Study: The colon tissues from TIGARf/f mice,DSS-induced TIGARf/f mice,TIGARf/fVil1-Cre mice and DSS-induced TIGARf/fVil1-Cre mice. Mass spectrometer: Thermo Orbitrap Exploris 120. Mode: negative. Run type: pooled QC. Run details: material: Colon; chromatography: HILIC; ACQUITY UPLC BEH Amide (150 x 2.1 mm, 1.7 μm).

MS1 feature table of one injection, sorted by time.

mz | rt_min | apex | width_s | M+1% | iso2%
218.877 | 4.50 | 7.8e5 | 2 | - | -
144.866 | 4.50 | 7.4e5 | 3 | - | -
146.863 | 4.50 | 5.0e5 | 4 | - | -
186.864 | 4.50 | 2.2e5 | 2 | - | -
220.873 | 4.50 | 2.2e5 | 3 | - | -
245.879 | 4.50 | 2.0e5 | 2 | - | -
247.892 | 4.50 | 1.5e5 | 2 | - | -
188.861 | 4.50 | 1.4e5 | 2 | - | -
187.861 | 4.50 | 1.2e5 | 4 | - | -
244.897 | 4.50 | 1.1e5 | 3 | - | -
148.860 | 4.50 | 1.0e5 | 4 | - | -
155.866 | 4.51 | 9.8e5 | 3 | - | -
259.816 | 4.51 | 9.4e5 | 3 | - | -
193.854 | 4.51 | 6.6e5 | 3 | - | -
143.869 | 4.51 | 6.6e5 | 3 | - | -
175.828 | 4.51 | 5.5e5 | 24 | - | -
326.994 | 4.51 | 4.7e5 | 2 | - | -
145.865 | 4.51 | 4.1e5 | 2 | - | -
171.831 | 4.51 | 3.4e5 | 3 | - | -
178.823 | 4.51 | 2.5e5 | 26 | - | -
94.925 | 4.51 | 2.4e5 | 2 | - | -
147.861 | 4.51 | 2.2e5 | 2 | - | -
154.869 | 4.51 | 2.2e5 | 3 | - | -
258.819 | 4.51 | 2.1e5 | 3 | - | -
157.863 | 4.51 | 1.7e5 | 3 | - | -
268.855 | 4.51 | 1.6e5 | 2 | - | -
156.866 | 4.51 | 1.3e5 | 3 | - | -
82.028 | 4.51 | 1.0e5 | 13 | - | -
106.981 | 4.52 | 8.0e5 | 3 | - | -
135.895 | 4.52 | 7.9e5 | 7 | - | -
192.959 | 4.52 | 5.8e5 | 12 | - | -
225.926 | 4.52 | 4.4e5 | 3 | - | -
132.900 | 4.52 | 3.6e5 | 7 | - | -
96.020 | 4.52 | 3.5e5 | 12 | - | -
137.892 | 4.52 | 3.2e5 | 7 | - | -
299.963 | 4.52 | 3.0e5 | 2 | - | -
145.027 | 4.52 | 2.9e5 | 6 | - | -
160.038 | 4.52 | 2.7e5 | 12 | - | -
488.091 | 4.52 | 2.6e5 | 3 | - | -
80.002 | 4.52 | 2.3e5 | 6 | - | -
223.839 | 4.52 | 2.1e5 | 3 | - | -
146.035 | 4.52 | 1.9e5 | 6 | - | -
270.798 | 4.52 | 1.9e5 | 2 | - | -
208.845 | 4.52 | 1.7e5 | 2 | - | -
118.016 | 4.52 | 1.4e5 | 10 | - | -
121.016 | 4.52 | 1.4e5 | 4 | - | -
196.811 | 4.52 | 1.4e5 | 3 | - | -
206.975 | 4.52 | 1.3e5 | 3 | - | -
136.027 | 4.52 | 1.2e5 | 11 | - | -
159.845 | 4.53 | 6.3e5 | 7 | - | -
200.806 | 4.53 | 5.6e5 | 3 | - | -
198.809 | 4.53 | 5.2e5 | 4 | - | -
186.925 | 4.53 | 4.3e5 | 3 | - | -
79.957 | 4.53 | 4.2e5 | 4 | - | -
268.801 | 4.53 | 3.7e5 | 2 | - | -
262.784 | 4.53 | 3.5e5 | 2 | - | -
151.026 | 4.53 | 3.1e5 | 2 | - | -
245.925 | 4.53 | 2.7e5 | 2 | - | -
264.781 | 4.53 | 2.6e5 | 2 | - | -
80.965 | 4.53 | 2.1e5 | 4 | - | -
266.804 | 4.53 | 2.1e5 | 2 | - | -
260.787 | 4.53 | 2.0e5 | 3 | - | -
150.887 | 4.53 | 1.9e5 | 3 | - | -
153.002 | 4.53 | 1.8e5 | 3 | - | -
177.903 | 4.53 | 1.7e5 | 4 | - | -
210.842 | 4.53 | 1.6e5 | 2 | - | -
399.096 | 4.53 | 1.4e5 | 3 | - | -
88.040 | 4.53 | 1.1e5 | 4 | - | -
274.941 | 4.53 | 1.0e5 | 2 | - | -
159.905 | 4.54 | 7.9e5 | 3 | - | -
168.914 | 4.54 | 7.5e5 | 6 | - | -
194.906 | 4.54 | 5.4e5 | 3 | - | -
148.864 | 4.54 | 5.3e5 | 5 | - | -
180.860 | 4.54 | 4.9e5 | 6 | - | -
161.009 | 4.54 | 4.8e5 | 7 | - | -
170.911 | 4.54 | 4.3e5 | 6 | - | -
116.929 | 4.54 | 3.4e5 | 3 | - | -
178.859 | 4.54 | 3.1e5 | 6 | - | -
177.860 | 4.54 | 2.7e5 | 7 | - | -
96.922 | 4.54 | 2.6e5 | 6 | - | -
158.847 | 4.54 | 2.6e5 | 6 | - | -
174.861 | 4.54 | 2.3e5 | 5 | - | -
176.859 | 4.54 | 1.8e5 | 5 | - | -
198.908 | 4.54 | 1.8e5 | 4 | - | -
176.843 | 4.54 | 1.7e5 | 7 | - | -
179.860 | 4.54 | 1.4e5 | 6 | - | -
108.902 | 4.54 | 1.4e5 | 5 | - | -
178.843 | 4.54 | 1.3e5 | 7 | - | -
296.054 | 4.54 | 1.3e5 | 7 | - | -
86.025 | 4.54 | 1.3e5 | 6 | - | -
172.908 | 4.54 | 1.2e5 | 4 | - | -
180.840 | 4.54 | 1.1e5 | 3 | - | -
179.956 | 4.54 | 1.1e5 | 4 | - | -
128.892 | 4.55 | 8.7e5 | 5 | 14 | 108
312.908 | 4.55 | 4.5e5 | 4 | 24 | 37
330.919 | 4.55 | 3.3e5 | 4 | 23 | 42
281.014 | 4.55 | 1.8e5 | 4 | - | -
276.978 | 4.55 | 1.6e5 | 3 | - | -
277.931 | 4.55 | 1.5e5 | 4 | - | -
117.020 | 4.55 | 1.3e5 | 11 | - | -
300.968 | 4.55 | 1.2e5 | 3 | - | -
152.937 | 4.55 | 9.8e4 | 6 | - | -
93.021 | 4.55 | 1.1e6 | 7 | - | -
276.932 | 4.55 | 9.3e5 | 4 | - | -
180.034 | 4.55 | 6.6e5 | 3 | - | -
275.935 | 4.55 | 2.5e5 | 4 | - | -
208.935 | 4.55 | 1.7e5 | 4 | - | -
133.027 | 4.55 | 1.2e5 | 12 | - | -
238.913 | 4.55 | 1.1e5 | 7 | - | -
234.931 | 4.55 | 1.1e5 | 3 | - | -
129.019 | 4.56 | 4.3e5 | 4 | - | -
213.017 | 4.56 | 3.7e5 | 5 | - | -
197.958 | 4.56 | 3.7e5 | 4 | - | -
258.921 | 4.56 | 3.1e5 | 4 | - | -
99.926 | 4.56 | 1.5e5 | 5 | - | -
140.976 | 4.56 | 1.3e5 | 3 | - | -
161.022 | 4.56 | 1.3e5 | 13 | - | -
119.024 | 4.56 | 1.2e5 | 9 | - | -
215.014 | 4.56 | 1.2e5 | 5 | - | -
142.973 | 4.56 | 1.1e5 | 3 | - | -
278.929 | 4.56 | 1.1e5 | 3 | - | -
252.942 | 4.56 | 1.1e5 | 3 | - | -
137.987 | 4.57 | 6.1e5 | 3 | - | -
216.965 | 4.57 | 2.2e5 | 4 | - | -
199.954 | 4.57 | 2.2e5 | 3 | - | -
838.005 | 4.57 | 1.5e5 | 3 | - | -
70.946 | 4.57 | 1.3e5 | 4 | - | -
200.951 | 4.57 | 1.3e5 | 3 | - | -
944.012 | 4.57 | 1.1e5 | 2 | 63 | -
840.003 | 4.57 | 1.1e5 | 2 | - | -
838.671 | 4.57 | 1.1e5 | 3 | - | -
136.863 | 4.58 | 1.1e6 | 4 | - | -
132.886 | 4.58 | 4.0e5 | 5 | - | -
191.020 | 4.58 | 2.1e5 | 6 | - | -
232.925 | 4.58 | 2.0e5 | 4 | - | -
138.860 | 4.58 | 1.8e5 | 3 | - | -
154.947 | 4.58 | 1.5e5 | 5 | - | -
161.842 | 4.59 | 7.0e5 | 6 | - | -
300.040 | 4.59 | 6.4e5 | 2 | - | -
135.032 | 4.59 | 5.7e5 | 3 | - | -
116.918 | 4.59 | 4.9e5 | 5 | - | -
160.908 | 4.59 | 3.8e5 | 5 | - | -
75.009 | 4.59 | 2.2e5 | 28 | - | -
227.044 | 4.59 | 1.9e5 | 6 | - | -
224.068 | 4.59 | 1.4e5 | 7 | - | -
210.932 | 4.59 | 1.4e5 | 6 | - | -
194.049 | 4.59 | 1.4e5 | 2 | - | -
191.067 | 4.59 | 1.3e5 | 6 | - | -
117.021 | 4.59 | 1.1e5 | 6 | - | -
141.895 | 4.60 | 8.4e5 | 4 | - | -
175.828 | 4.60 | 6.4e5 | 6 | - | -
89.024 | 4.60 | 5.1e5 | 20 | - | -
268.801 | 4.60 | 4.8e5 | 2 | - | -
84.991 | 4.60 | 4.3e5 | 11 | - | -
262.784 | 4.60 | 4.1e5 | 2 | - | -
171.889 | 4.60 | 4.1e5 | 3 | - | -
270.798 | 4.60 | 3.2e5 | 3 | - | -
202.803 | 4.60 | 3.0e5 | 3 | - | -
173.886 | 4.60 | 3.0e5 | 2 | - | -
264.781 | 4.60 | 2.9e5 | 2 | - | -
210.842 | 4.60 | 2.7e5 | 2 | - | -
283.068 | 4.60 | 2.6e5 | 2 | - | -
206.974 | 4.60 | 2.0e5 | 2 | - | -
194.956 | 4.60 | 1.9e5 | 12 | - | -
260.787 | 4.60 | 1.9e5 | 2 | - | -
330.069 | 4.60 | 1.7e5 | 2 | - | -
152.884 | 4.60 | 1.7e5 | 3 | - | -
150.887 | 4.60 | 1.5e5 | 3 | - | -
112.015 | 4.60 | 1.4e5 | 12 | - | -
284.775 | 4.60 | 1.2e5 | 4 | - | -
191.858 | 4.61 | 1.1e6 | 2 | - | -
155.866 | 4.61 | 9.9e5 | 3 | - | -
201.802 | 4.61 | 8.4e5 | 3 | - | -
225.927 | 4.61 | 7.9e5 | 3 | - | -
203.087 | 4.61 | 7.3e5 | 3 | - | -
171.831 | 4.61 | 4.9e5 | 4 | - | -
118.993 | 4.61 | 4.8e5 | 8 | - | -
193.854 | 4.61 | 4.2e5 | 2 | - | -
143.868 | 4.61 | 4.1e5 | 2 | - | -
193.816 | 4.61 | 3.9e5 | 2 | - | -
143.892 | 4.61 | 2.7e5 | 5 | - | -
198.908 | 4.61 | 2.6e5 | 2 | - | -
145.866 | 4.61 | 2.5e5 | 3 | - | -
256.822 | 4.61 | 2.4e5 | 3 | - | -
157.863 | 4.61 | 2.0e5 | 3 | - | -
154.869 | 4.61 | 1.8e5 | 3 | - | -
83.025 | 4.61 | 1.6e5 | 22 | - | -
203.074 | 4.61 | 1.3e5 | 6 | - | -
159.043 | 4.61 | 1.0e5 | 14 | - | -
259.816 | 4.62 | 1.1e6 | 3 | - | -
263.889 | 4.62 | 1.0e6 | 3 | 7 | 17
190.859 | 4.62 | 8.5e5 | 4 | - | -
218.877 | 4.62 | 7.4e5 | 2 | - | -
119.947 | 4.62 | 5.2e5 | 14 | - | -
253.827 | 4.62 | 2.4e5 | 3 | - | -
258.819 | 4.62 | 2.3e5 | 2 | - | -
247.892 | 4.62 | 2.2e5 | 2 | - | -
223.840 | 4.62 | 2.2e5 | 3 | - | -
220.873 | 4.62 | 2.0e5 | 2 | - | -
164.836 | 4.62 | 1.9e5 | 5 | - | -
